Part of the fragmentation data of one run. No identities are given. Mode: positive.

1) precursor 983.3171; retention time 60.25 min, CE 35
321.8973 ... 3, 337.0724 ... 3, 365.1646 ... 3, 368.0355 ... 3, 403.3928 ... 10, 404.1131 ... 3, 405.6773 ... 4, 433.8791 ... 3, 519.1353 ... 100, 520.1615 ... 72, 555.8672 ... 3, 572.3750 ... 3, 589.3676 ... 4, 633.8829 ... 4, 652.0549 ... 5, 718.1902 ... 2, 723.0264 ... 2, 735.3390 ... 13, 736.1307 ... 25, 760.3782 ... 3, 769.6879 ... 3, 776.7511 ... 2, 802.1549 ... 4, 820.2380 ... 3, 837.1459 ... 2, 838.1610 ... 2, 871.2070 ... 3, 885.7334 ... 2, 948.3651 ... 3, 966.1448 ... 19

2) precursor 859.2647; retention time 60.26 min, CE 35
271.0245 ... 68, 349.0989 ... 2, 433.1436 ... 6, 475.0643 ... 2, 501.3008 ... 3, 519.1414 ... 100, 611.3271 ... 8

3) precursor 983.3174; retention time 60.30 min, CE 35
313.0000 ... 3, 349.3230 ... 3, 367.0512 ... 8, 385.1731 ... 4, 403.1379 ... 8, 433.1352 ... 8, 519.1949 ... 100, 549.0920 ... 3, 560.9812 ... 4, 571.3176 ... 4, 595.2526 ... 3, 615.1849 ... 3, 717.0073 ... 2, 735.2253 ... 24, 819.1355 ... 4, 965.2600 ... 9

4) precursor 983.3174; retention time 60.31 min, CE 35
313.0617 ... 6, 314.1339 ... 5, 333.1225 ... 2, 338.0080 ... 6, 349.1545 ... 4, 350.3627 ... 5, 367.1872 ... 3, 385.1602 ... 6, 386.0189 ... 3, 433.0021 ... 4, 434.0380 ... 6, 448.2676 ... 3, 476.2029 ... 3, 519.1268 ... 100, 520.2241 ... 85, 543.9545 ... 4, 554.3162 ... 7, 562.6553 ... 3, 572.2296 ... 7, 616.3435 ... 4, 633.2194 ... 2, 662.4342 ... 3, 666.5167 ... 4, 735.2795 ... 6, 736.3445 ... 21, 801.2549 ... 2, 803.4552 ... 2, 819.0686 ... 11, 948.4788 ... 2, 966.2876 ... 9

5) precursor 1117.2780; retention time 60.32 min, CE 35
577.2195 ... 15, 648.2163 ... 51, 677.6044 ... 22, 705.2668 ... 100, 754.9891 ... 22, 804.2358 ... 22, 823.5144 ... 39, 884.7887 ... 51, 891.6127 ... 20, 953.4814 ... 22, 986.3346 ... 27, 1021.0118 ... 27, 1029.8809 ... 17, 1041.3723 ... 33, 1043.4427 ... 55, 1055.1910 ... 49, 1098.8508 ... 35

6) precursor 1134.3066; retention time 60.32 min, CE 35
559.2092 ... 35, 826.3290 ... 100, 954.6929 ... 77, 971.5878 ... 77, 1005.4746 ... 38

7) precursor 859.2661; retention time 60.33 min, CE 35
271.0238 ... 76, 313.0979 ... 2, 349.2892 ... 4, 367.1039 ... 2, 433.0236 ... 9, 475.1433 ... 3, 501.0693 ... 3, 519.0983 ... 100, 560.9189 ... 3, 571.1335 ... 2, 593.3768 ... 5, 611.2646 ... 9, 823.2488 ... 2, 841.1616 ... 2

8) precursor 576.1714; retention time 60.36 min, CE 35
224.8123 ... 3, 255.1750 ... 4, 271.0827 ... 11, 272.7731 ... 2, 291.1874 ... 3, 299.1752 ... 3, 319.6549 ... 3, 347.2317 ... 5, 366.7261 ... 5, 373.4022 ... 2, 376.9315 ... 4, 379.1989 ... 3, 394.2226 ... 15, 395.0838 ... 100, 398.1663 ... 3, 422.4333 ... 3, 426.7941 ... 3, 460.3857 ... 2, 471.0526 ... 3, 477.3635 ... 3, 495.4879 ... 5, 510.1392 ... 3, 512.1581 ... 2, 514.3264 ... 3, 516.1387 ... 3, 519.2891 ... 2, 522.2794 ... 2, 529.9958 ... 4, 532.4313 ... 3, 540.0817 ... 7, 547.3320 ... 4, 548.6792 ... 4, 549.4394 ... 3, 557.3483 ... 22, 558.4766 ... 24, 559.2667 ... 6

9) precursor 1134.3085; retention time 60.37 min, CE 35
570.6273 ... 64, 572.3823 ... 100, 836.8942 ... 80, 841.5876 ... 68, 970.5013 ... 24, 989.8390 ... 27, 1079.1222 ... 56, 1115.6404 ... 80

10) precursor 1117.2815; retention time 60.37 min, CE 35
491.0402 ... 45, 617.4340 ... 100, 689.7771 ... 16, 701.2500 ... 51, 869.3000 ... 44, 951.2252 ... 44, 954.4349 ... 76, 981.4766 ... 38, 1018.3890 ... 87, 1019.1139 ... 84, 1055.3704 ... 61, 1071.7349 ... 40, 1098.4001 ... 72

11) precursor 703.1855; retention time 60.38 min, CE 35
242.8803 ... 7, 255.2195 ... 4, 265.0290 ... 5, 293.3476 ... 7, 311.1674 ... 8, 355.1511 ... 8, 375.2586 ... 5, 394.9771 ... 14, 396.9670 ... 5, 401.1031 ... 5, 409.3609 ... 6, 426.7806 ... 7, 455.0631 ... 22, 471.2120 ... 8, 473.2242 ... 5, 491.0358 ... 100, 497.1343 ... 6, 505.4485 ... 8, 522.5547 ... 5, 540.6096 ... 23, 545.1999 ... 13, 562.6099 ... 5, 569.4470 ... 4, 617.0074 ... 8, 617.6119 ... 6, 622.0352 ... 4, 631.3211 ... 6, 640.2543 ... 6, 641.1064 ... 10, 648.8941 ... 13, 657.3771 ... 6, 666.8475 ... 17, 671.0219 ... 5, 675.3261 ... 6, 684.3654 ... 24, 685.5269 ... 29

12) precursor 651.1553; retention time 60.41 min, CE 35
271.1096 ... 100, 403.2040 ... 3, 432.9860 ... 4, 475.1085 ... 4, 501.1739 ... 2, 519.1589 ... 61, 565.1318 ... 6

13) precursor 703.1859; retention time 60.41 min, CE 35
255.2705 ... 11, 265.2147 ... 6, 281.0622 ... 6, 293.2473 ... 5, 328.9580 ... 7, 350.7634 ... 8, 352.9939 ... 6, 379.1043 ... 6, 395.0767 ... 24, 401.3299 ... 5, 419.0710 ... 5, 426.4111 ... 5, 437.3402 ... 13, 455.0928 ... 16, 472.9593 ... 19, 491.0176 ... 100, 523.4917 ... 5, 537.0419 ... 6, 541.0087 ... 22, 545.1737 ... 15, 558.5092 ... 7, 569.0765 ... 7, 599.3318 ... 5, 614.3835 ... 12, 616.8128 ... 6, 622.2298 ... 6, 629.3212 ... 6, 630.7618 ... 7, 639.1216 ... 5, 645.4279 ... 5, 659.0775 ... 9, 666.9684 ... 19, 670.7817 ... 6, 671.9688 ... 5, 684.7654 ... 30, 685.5411 ... 29

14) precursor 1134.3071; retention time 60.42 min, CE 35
602.3887 ... 23, 690.0124 ... 93, 770.3737 ... 49, 825.3298 ... 31, 872.0159 ... 43, 916.7125 ... 51, 932.9270 ... 89, 972.6818 ... 41, 1004.4689 ... 49, 1089.6920 ... 65, 1117.5122 ... 100

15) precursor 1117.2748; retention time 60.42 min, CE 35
569.5671 ... 24, 599.1327 ... 24, 617.5929 ... 21, 638.6899 ... 16, 689.3514 ... 21, 704.9753 ... 100, 705.8678 ... 38, 718.3221 ... 25, 722.4122 ... 28, 749.1526 ... 17, 753.3367 ... 30, 850.6208 ... 39, 860.5514 ... 33, 882.3671 ... 14, 918.7052 ... 21, 980.3101 ... 36, 1019.2748 ... 17, 1099.2610 ... 73

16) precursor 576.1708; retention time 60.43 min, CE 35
187.1436 ... 4, 194.9917 ... 5, 237.8799 ... 3, 239.0046 ... 5, 270.9192 ... 4, 348.2155 ... 6, 354.3920 ... 4, 359.1791 ... 8, 362.3632 ... 3, 375.1909 ... 2, 382.8579 ... 6, 395.2089 ... 100, 406.8888 ... 5, 421.1874 ... 3, 422.0502 ... 3, 425.7449 ... 9, 436.3339 ... 3, 443.2211 ... 3, 460.4163 ... 6, 462.1691 ... 4, 472.0607 ... 4, 473.3996 ... 3, 478.5583 ... 4, 495.1519 ... 4, 513.1122 ... 4, 517.0606 ... 4, 518.7645 ... 4, 522.6642 ... 2, 525.2747 ... 3, 532.1948 ... 5, 539.9399 ... 12, 546.3646 ... 4, 547.0717 ... 3, 557.1377 ... 24, 558.3852 ... 29, 572.0657 ... 5

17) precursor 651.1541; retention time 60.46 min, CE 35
271.0733 ... 100, 403.1778 ... 2, 433.1611 ... 6, 475.1884 ... 3, 519.1992 ... 66, 565.0627 ... 6

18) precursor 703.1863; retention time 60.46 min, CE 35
243.0285 ... 5, 272.1218 ... 3, 272.9787 ... 4, 275.1603 ... 4, 284.2307 ... 4, 302.9553 ... 3, 309.1953 ... 8, 311.1469 ... 17, 329.0453 ... 5, 349.3929 ... 4, 386.7128 ... 8, 395.0182 ... 15, 399.6934 ... 4, 455.2639 ... 6, 459.4592 ... 3, 473.4241 ... 6, 491.0986 ... 100, 523.1119 ... 7, 525.4001 ... 4, 540.1558 ... 8, 541.0482 ... 8, 550.3716 ... 3, 557.4460 ... 3, 558.8882 ... 9, 571.0978 ... 3, 572.6856 ... 4, 583.1611 ... 4, 597.0900 ... 4, 615.7769 ... 4, 627.4030 ... 10, 649.0717 ... 10, 658.2950 ... 5, 659.2662 ... 6, 684.7720 ... 31, 685.5014 ... 10, 686.1711 ... 5

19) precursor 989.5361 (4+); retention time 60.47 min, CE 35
620.5938 ... 10, 725.0391 ... 7, 744.9982 ... 6, 774.5664 ... 23, 775.5095 ... 14, 803.9832 ... 20, 859.3660 ... 30, 860.4050 ... 16, 861.2804 ... 8, 905.4713 ... 65, 906.3972 ... 8, 909.0931 ... 44, 910.1228 ... 49, 933.5099 ... 7, 1067.9338 ... 100, 1068.7726 ... 97, 1069.7178 ... 32, 1070.5452 ... 12, 1117.4336 ... 74, 1118.3997 ... 57, 1119.5277 ... 8, 1173.4890 ... 7, 1174.3762 ... 38, 1175.1362 ... 13, 1201.9575 ... 19, 1202.9542 ... 90, 1203.8782 ... 43, 1221.9885 ... 8, 1223.3550 ... 7, 1238.4204 ... 10, 1239.6072 ... 8, 1240.4408 ... 12, 1241.3774 ... 14, 1356.5912 ... 10, 1357.6229 ... 45, 1358.7858 ... 9

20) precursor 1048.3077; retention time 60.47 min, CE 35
437.1353 ... 13, 461.2739 ... 29, 519.1216 ... 68, 519.9835 ... 8, 601.8450 ... 22, 723.4634 ... 9, 737.3900 ... 23, 739.4216 ... 24, 868.4257 ... 23, 873.2220 ... 12, 884.6024 ... 17, 886.5098 ... 100, 901.0139 ... 30, 930.3926 ... 29, 949.5583 ... 13, 961.9006 ... 22, 998.5624 ... 27

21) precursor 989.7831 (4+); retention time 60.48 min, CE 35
744.9810 ... 7, 746.2339 ... 8, 774.2992 ... 10, 775.3885 ... 25, 803.6053 ... 12, 844.5858 ... 7, 859.4011 ... 19, 860.2473 ... 25, 861.1582 ... 11, 900.8397 ... 9, 905.6278 ... 73, 906.5520 ... 13, 908.6650 ... 15, 909.8132 ... 57, 910.8535 ... 17, 1010.4349 ... 7, 1067.7748 ... 44, 1068.4396 ... 100, 1069.3767 ... 80, 1070.4785 ... 29, 1117.4276 ... 44, 1118.0369 ... 35, 1118.7889 ... 61, 1119.9045 ... 10, 1141.3672 ... 10, 1174.2787 ... 21, 1175.0942 ... 18, 1175.8387 ... 10, 1202.7411 ... 77, 1203.8025 ... 63, 1238.5596 ... 11, 1240.3757 ... 23, 1241.1323 ... 8, 1357.4059 ... 34, 1358.2123 ... 30, 1358.8361 ... 13

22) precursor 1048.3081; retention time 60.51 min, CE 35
436.4078 ... 8, 586.2443 ... 14, 668.4379 ... 18, 706.5600 ... 14, 736.4559 ... 24, 846.6136 ... 7, 848.3595 ... 12, 868.4338 ... 34, 876.0889 ... 15, 885.4077 ... 54, 925.8898 ... 24, 926.5105 ... 15, 932.2212 ... 18, 962.7944 ... 9, 988.3641 ... 11, 1029.4208 ... 22, 1030.2986 ... 100

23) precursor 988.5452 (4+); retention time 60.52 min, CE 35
619.7546 ... 9, 620.5166 ... 8, 774.3776 ... 12, 803.1106 ... 17, 860.0460 ... 28, 860.8326 ... 12, 900.8132 ... 7, 904.6687 ... 10, 905.5574 ... 80, 907.2413 ... 7, 908.8115 ... 40, 909.7417 ... 50, 910.4429 ... 14, 938.4114 ... 7, 1067.3173 ... 43, 1068.3710 ... 100, 1069.1558 ... 16, 1070.4600 ... 18, 1117.0513 ... 45, 1117.8228 ... 62, 1118.7965 ... 10, 1172.8212 ... 6, 1174.0342 ... 22, 1174.8488 ... 6, 1201.5354 ... 8, 1202.1531 ... 26, 1202.7917 ... 44, 1203.6907 ... 28, 1220.5498 ... 9, 1222.6810 ... 7, 1238.3569 ... 14, 1239.4729 ... 9, 1240.5839 ... 12, 1357.3671 ... 46, 1358.2845 ... 18, 1484.9790 ... 7

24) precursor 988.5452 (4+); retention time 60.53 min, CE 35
725.3745 ... 7, 774.7965 ... 21, 775.5479 ... 9, 803.7922 ... 25, 804.6490 ... 10, 859.7207 ... 29, 860.5294 ... 17, 905.5656 ... 100, 906.8060 ... 8, 908.7861 ... 13, 909.7657 ... 58, 910.3724 ... 31, 1026.4683 ... 7, 1067.4661 ... 37, 1068.0970 ... 61, 1069.0085 ... 91, 1070.3403 ... 13, 1071.2408 ... 7, 1117.1265 ... 34, 1117.7288 ... 59, 1118.5551 ... 36, 1119.4451 ... 9, 1173.1375 ... 10, 1174.2808 ... 40, 1202.3494 ... 50, 1203.0757 ... 65, 1203.8280 ... 43, 1220.4626 ... 9, 1222.1160 ... 7, 1238.5137 ... 21, 1239.4027 ... 9, 1240.4607 ... 25, 1241.5330 ... 8, 1252.2242 ... 7, 1357.0981 ... 20, 1358.0541 ... 31

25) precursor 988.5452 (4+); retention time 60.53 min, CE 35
620.9250 ... 9, 726.0779 ... 6, 774.3208 ... 11, 775.2343 ... 18, 776.0886 ... 11, 803.6233 ... 13, 859.5010 ... 9, 860.4019 ... 34, 904.8677 ... 6, 905.6980 ... 67, 906.6016 ... 6, 909.1886 ... 33, 910.1665 ... 46, 911.0786 ... 6, 1026.2538 ... 6, 1028.5889 ... 6, 1068.3102 ... 100, 1069.2632 ... 57, 1070.4486 ... 15, 1071.5171 ... 8, 1117.3806 ... 31, 1118.2784 ... 61, 1119.3027 ... 17, 1141.6006 ... 6, 1174.4978 ... 23, 1175.4658 ... 16, 1202.6008 ... 34, 1203.2162 ... 29, 1203.8513 ... 47, 1204.8131 ... 5, 1222.3317 ... 9, 1239.5182 ... 13, 1240.6063 ... 13, 1241.6165 ... 10, 1357.4760 ... 29, 1358.3298 ... 14

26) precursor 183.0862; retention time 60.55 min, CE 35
68.9079 ... 4, 98.8905 ... 4, 111.0490 ... 3, 123.0562 ... 3, 128.9338 ... 11, 141.9119 ... 16, 146.9389 ... 59, 164.9925 ... 100

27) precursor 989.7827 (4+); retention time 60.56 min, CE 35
620.6975 ... 12, 726.1522 ... 10, 774.7855 ... 36, 775.7332 ... 20, 804.0853 ... 13, 805.0630 ... 7, 859.2644 ... 8, 860.3361 ... 20, 861.1119 ... 18, 905.3621 ... 42, 906.0813 ... 48, 908.7170 ... 16, 909.6493 ... 59, 910.4785 ... 31, 1067.5515 ... 12, 1068.3848 ... 100, 1069.0662 ... 83, 1069.7732 ... 21, 1071.0884 ... 12, 1117.4410 ... 59, 1118.3813 ... 85, 1119.5087 ... 12, 1174.2963 ... 30, 1175.1967 ... 18, 1202.8263 ... 74, 1203.6074 ... 54, 1204.3188 ... 28, 1221.9314 ... 11, 1238.5906 ... 15, 1240.4714 ... 19, 1241.5054 ... 14, 1252.5243 ... 9, 1356.9691 ... 11, 1357.6377 ... 23, 1358.2566 ... 24, 1359.0771 ... 9

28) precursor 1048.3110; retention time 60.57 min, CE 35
385.3160 ... 13, 395.1018 ... 13, 501.1406 ... 18, 583.7833 ... 30, 613.2983 ... 22, 623.1442 ... 20, 690.5048 ... 22, 705.5986 ... 17, 715.5929 ... 12, 723.4243 ... 19, 724.4219 ... 39, 739.2373 ... 22, 778.3376 ... 52, 836.1814 ... 11, 867.6132 ... 22, 884.4602 ... 12, 885.4912 ... 100, 933.4791 ... 14, 999.2166 ... 21, 1004.4507 ... 12, 1016.0598 ... 9, 1030.4150 ... 47

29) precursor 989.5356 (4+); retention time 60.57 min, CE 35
619.9146 ... 9, 725.0651 ... 10, 727.4422 ... 9, 774.9227 ... 22, 802.9786 ... 14, 803.8265 ... 24, 859.3947 ... 22, 860.2775 ... 20, 860.9869 ... 16, 905.2323 ... 43, 906.0613 ... 42, 908.7706 ... 15, 909.7186 ... 55, 910.5131 ... 13, 1028.2770 ... 7, 1066.9264 ... 8, 1067.9830 ... 100, 1068.9839 ... 77, 1070.1006 ... 12, 1070.8262 ... 17, 1117.7217 ... 74, 1118.6895 ... 31, 1174.3911 ... 24, 1175.2246 ... 10, 1202.4215 ... 45, 1203.1031 ... 38, 1203.8772 ... 39, 1204.7051 ... 7, 1222.4080 ... 11, 1238.5100 ... 14, 1239.5322 ... 8, 1240.5022 ... 18, 1241.4348 ... 9, 1357.1069 ... 26, 1358.0425 ... 31, 1358.6818 ... 19

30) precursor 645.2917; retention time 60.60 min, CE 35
448.2462 ... 3, 490.2595 ... 5, 522.2950 ... 7, 595.2941 ... 3, 613.2411 ... 100

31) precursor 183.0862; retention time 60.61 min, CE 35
68.9852 ... 3, 99.0539 ... 3, 110.9256 ... 4, 123.0768 ... 2, 128.9591 ... 11, 142.0228 ... 15, 146.9230 ... 58, 164.9358 ... 100

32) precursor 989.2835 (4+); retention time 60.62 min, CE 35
725.9343 ... 6, 743.6481 ... 8, 774.5071 ... 19, 775.5001 ... 23, 793.8762 ... 12, 802.9335 ... 11, 804.1147 ... 9, 850.9550 ... 6, 859.8259 ... 34, 861.1788 ... 9, 905.5735 ... 55, 909.0676 ... 40, 910.0389 ... 24, 937.6145 ... 6, 1026.2041 ... 8, 1067.3185 ... 35, 1068.3101 ... 100, 1069.1547 ... 21, 1070.3289 ... 8, 1071.1189 ... 5, 1116.6498 ... 22, 1117.7260 ... 78, 1118.5986 ... 8, 1173.8777 ... 21, 1174.6478 ... 13, 1201.9583 ... 47, 1202.7756 ... 54, 1203.6056 ... 32, 1204.4392 ... 9, 1221.5454 ... 7, 1238.5491 ... 17, 1239.6682 ... 16, 1240.7427 ... 12, 1356.5302 ... 21, 1357.3945 ... 24, 1358.1641 ... 17

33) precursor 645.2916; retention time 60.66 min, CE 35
448.3089 ... 3, 490.1717 ... 5, 522.2335 ... 7, 595.3595 ... 3, 613.1913 ... 100

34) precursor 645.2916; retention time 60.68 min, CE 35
449.2740 ... 3, 491.2354 ... 5, 522.1417 ... 3, 523.2621 ... 7, 596.3737 ... 4, 613.6884 ... 42, 614.3011 ... 100

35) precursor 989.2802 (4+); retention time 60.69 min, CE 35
310.2476 ... 7, 724.7775 ... 13, 743.3401 ... 10, 744.6732 ... 9, 745.4008 ... 6, 774.4932 ... 14, 775.2467 ... 17, 802.9255 ... 13, 859.7694 ... 41, 860.6720 ... 17, 905.3344 ... 82, 909.0750 ... 43, 909.9727 ... 35, 1067.3491 ... 45, 1068.1453 ... 94, 1068.8950 ... 54, 1069.8947 ... 9, 1070.7415 ... 13, 1117.2600 ... 100, 1118.2909 ... 52, 1173.3392 ... 12, 1174.4089 ... 45, 1175.3207 ... 18, 1202.0050 ... 65, 1202.8383 ... 58, 1203.6426 ... 27, 1220.4304 ... 6, 1238.5828 ... 16, 1239.5255 ... 8, 1240.5217 ... 21, 1241.5117 ... 8, 1251.0845 ... 7, 1252.0647 ... 7, 1356.4000 ... 19, 1357.3380 ... 53, 1358.5367 ... 12

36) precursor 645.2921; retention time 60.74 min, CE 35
448.2407 ... 3, 490.2805 ... 5, 522.1312 ... 7, 595.3015 ... 3, 613.2415 ... 100

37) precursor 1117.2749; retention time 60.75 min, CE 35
411.1357 ... 3, 540.3262 ... 4, 578.3972 ... 10, 583.3060 ... 12, 591.6090 ... 29, 592.2971 ... 11, 593.2015 ... 4, 596.2411 ... 7, 634.9856 ... 7, 648.3259 ... 40, 649.2449 ... 35, 682.5460 ... 3, 684.5367 ... 3, 695.8482 ... 10, 696.6101 ... 20, 697.3042 ... 9, 702.3785 ... 3, 705.1016 ... 100, 706.3396 ... 23, 738.4238 ... 6, 741.5681 ... 6, 746.9420 ... 11, 754.1061 ... 6, 840.9054 ... 3, 859.5569 ... 34, 862.6476 ... 5, 883.6654 ... 3, 902.5801 ... 5, 938.6361 ... 4, 982.3201 ... 4, 998.2018 ... 4, 999.2446 ... 3, 1018.3750 ... 8, 1019.3625 ... 40, 1020.0414 ... 7, 1076.4927 ... 5

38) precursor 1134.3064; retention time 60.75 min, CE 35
600.6929 ... 46, 631.0752 ... 19, 704.6462 ... 54, 743.9583 ... 43, 788.7335 ... 79, 935.6316 ... 27, 971.4642 ... 100, 998.9814 ... 73, 1115.6516 ... 17

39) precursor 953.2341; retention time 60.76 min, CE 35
283.2568 ... 18, 286.8807 ... 12, 395.1716 ... 100, 408.8676 ... 8, 415.1516 ... 24, 458.4323 ... 7, 489.3928 ... 29, 523.3388 ... 10, 538.3463 ... 11, 541.1613 ... 14, 575.3894 ... 7, 668.6915 ... 9, 669.3110 ... 14, 672.3901 ... 14, 705.2435 ... 30, 769.1545 ... 13, 789.1583 ... 24, 790.5055 ... 33, 791.6729 ... 8, 795.7001 ... 6, 797.1819 ... 20, 826.8581 ... 31, 867.1702 ... 12, 891.5862 ... 36, 904.5264 ... 8, 909.2642 ... 15, 917.1870 ... 23, 935.3788 ... 31

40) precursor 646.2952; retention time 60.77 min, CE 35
491.1671 ... 3, 523.2837 ... 7, 596.4492 ... 3, 613.4764 ... 17, 614.2584 ... 100

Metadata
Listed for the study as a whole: Petroselinum crispum, blank sample
Mass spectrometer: LTQ-FT (Thermo Fisher Scientific)
This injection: tissue: shoot; cultivar: Paramount; organism: Petroselinum crispum; treatment: greenhouse grown, 34S labeled
Data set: LC-MS analysis of parsley
Accession: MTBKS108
